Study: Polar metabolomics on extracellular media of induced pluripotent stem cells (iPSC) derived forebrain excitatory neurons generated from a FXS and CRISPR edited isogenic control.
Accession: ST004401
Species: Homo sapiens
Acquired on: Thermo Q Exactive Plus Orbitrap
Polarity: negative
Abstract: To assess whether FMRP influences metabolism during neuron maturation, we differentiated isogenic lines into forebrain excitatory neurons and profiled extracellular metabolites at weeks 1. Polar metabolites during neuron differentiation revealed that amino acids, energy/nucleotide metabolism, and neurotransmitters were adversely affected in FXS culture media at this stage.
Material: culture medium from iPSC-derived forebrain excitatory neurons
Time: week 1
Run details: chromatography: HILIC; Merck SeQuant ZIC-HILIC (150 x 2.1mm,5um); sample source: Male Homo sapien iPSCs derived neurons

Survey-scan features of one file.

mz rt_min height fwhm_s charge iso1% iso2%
162.959 6.31 1.4e5 26 - - -
243.062 6.31 7.7e4 17 - - -
194.905 6.31 7.0e4 33 - - -
115.014 6.31 6.3e4 16 - - -
74.992 6.31 6.2e4 49 - - -
130.082 6.31 5.6e4 6 - - -
156.942 6.31 5.3e4 19 - - -
115.003 6.31 4.8e4 27 - - -
175.024 6.31 4.3e4 12 - - -
180.957 6.31 4.2e4 12 - - -
150.041 6.31 4.1e4 10 - - -
188.939 6.31 3.8e4 7 - - -
94.971 6.31 3.7e4 14 - - -
281.108 6.34 9.4e4 14 - - -
228.932 6.34 8.8e4 19 - - -
215.068 6.34 7.9e4 19 - - -
206.046 6.34 6.8e4 40 - - -
122.966 6.34 5.4e4 22 - - -
214.109 6.34 5.3e4 9 - - -
171.040 6.34 4.9e4 12 - - -
123.066 6.34 4.7e4 19 - - -
151.039 6.34 3.8e4 6 - - -
167.107 6.34 3.7e4 12 - - -
163.039 6.34 3.5e4 10 - - -
140.977 6.34 3.2e4 7 - - -
112.984 6.34 3.0e4 10 - - -
269.148 6.36 3.5e4 9 - - -
129.018 6.39 5.5e4 13 - - -
192.066 6.39 4.0e4 9 - - -
312.012 6.39 3.1e4 27 - - -
100.984 6.41 7.9e4 50 - - -
173.957 6.41 5.2e4 26 - - -
232.924 6.41 5.2e4 40 - - -
156.066 6.41 3.9e4 7 - - -
117.020 6.43 1.9e5 6 - - -
217.072 6.43 1.2e5 22 - - -
151.025 6.43 1.1e5 16 - - -
144.019 6.43 5.6e4 13 - - -
157.086 6.43 5.0e4 29 - - -
90.026 6.43 4.8e4 36 - - -
72.992 6.43 4.7e4 27 - - -
201.049 6.43 4.7e4 16 - - -
214.054 6.43 4.2e4 9 - - -
236.125 6.43 3.7e4 37 - - -
149.071 6.43 3.4e4 6 - - -
135.049 6.43 3.0e4 13 - - -
262.029 6.46 5.6e4 13 - - -
230.032 6.46 3.2e4 13 - - -
141.029 6.46 3.0e4 7 - - -
237.871 6.46 3.5e4 27 - - -
255.133 6.48 2.3e5 16 1 8 -
156.063 6.48 8.7e4 14 - - -
163.112 6.48 6.0e4 63 - - -
174.030 6.48 5.6e4 14 - - -
281.151 6.48 4.9e4 56 - - -
234.872 6.48 3.1e4 27 - - -
116.030 6.50 1.9e5 19 - - -
116.110 6.50 1.0e5 6 - - -
187.097 6.50 6.6e4 39 - - -
174.061 6.50 6.4e4 17 - - -
207.088 6.50 5.2e4 42 - - -
119.975 6.50 4.9e4 11 - - -
124.970 6.50 4.8e4 34 - - -
220.101 6.50 3.9e4 10 - - -
139.061 6.50 3.4e4 14 - - -
248.973 6.50 3.0e4 10 - - -
256.121 6.50 2.8e4 4 - - -
117.019 6.53 1.7e5 6 - - -
199.062 6.53 1.3e5 13 - - -
255.100 6.53 1.0e5 6 - - -
253.084 6.53 8.4e4 6 - - -
135.970 6.53 8.2e4 103 - - -
79.956 6.53 7.7e4 35 - - -
108.044 6.53 7.7e4 29 - - -
147.055 6.53 7.5e4 6 - - -
118.003 6.53 7.4e4 11 - - -
108.032 6.53 7.4e4 11 - - -
190.062 6.53 7.2e4 40 - - -
153.030 6.53 7.1e4 56 - - -
215.056 6.53 6.9e4 30 - - -
244.084 6.53 5.9e4 11 - - -
187.116 6.53 5.7e4 16 - - -
187.081 6.53 5.5e4 10 - - -
176.093 6.53 5.3e4 7 - - -
146.046 6.53 5.1e4 9 - - -
227.068 6.53 5.1e4 6 - - -
231.100 6.53 4.8e4 4 - - -
178.072 6.53 4.8e4 9 - - -
153.066 6.53 4.7e4 22 - - -
240.871 6.53 4.7e4 35 - - -
190.039 6.53 4.5e4 10 - - -
234.099 6.53 4.4e4 4 - - -
231.088 6.53 4.4e4 7 - - -
263.105 6.53 4.2e4 4 - - -
221.067 6.53 4.2e4 6 - - -
258.100 6.53 4.0e4 9 - - -
260.115 6.53 3.9e4 9 - - -
269.249 6.53 3.7e4 9 - - -
280.095 6.53 3.6e4 7 - - -
241.121 6.53 3.6e4 10 - - -
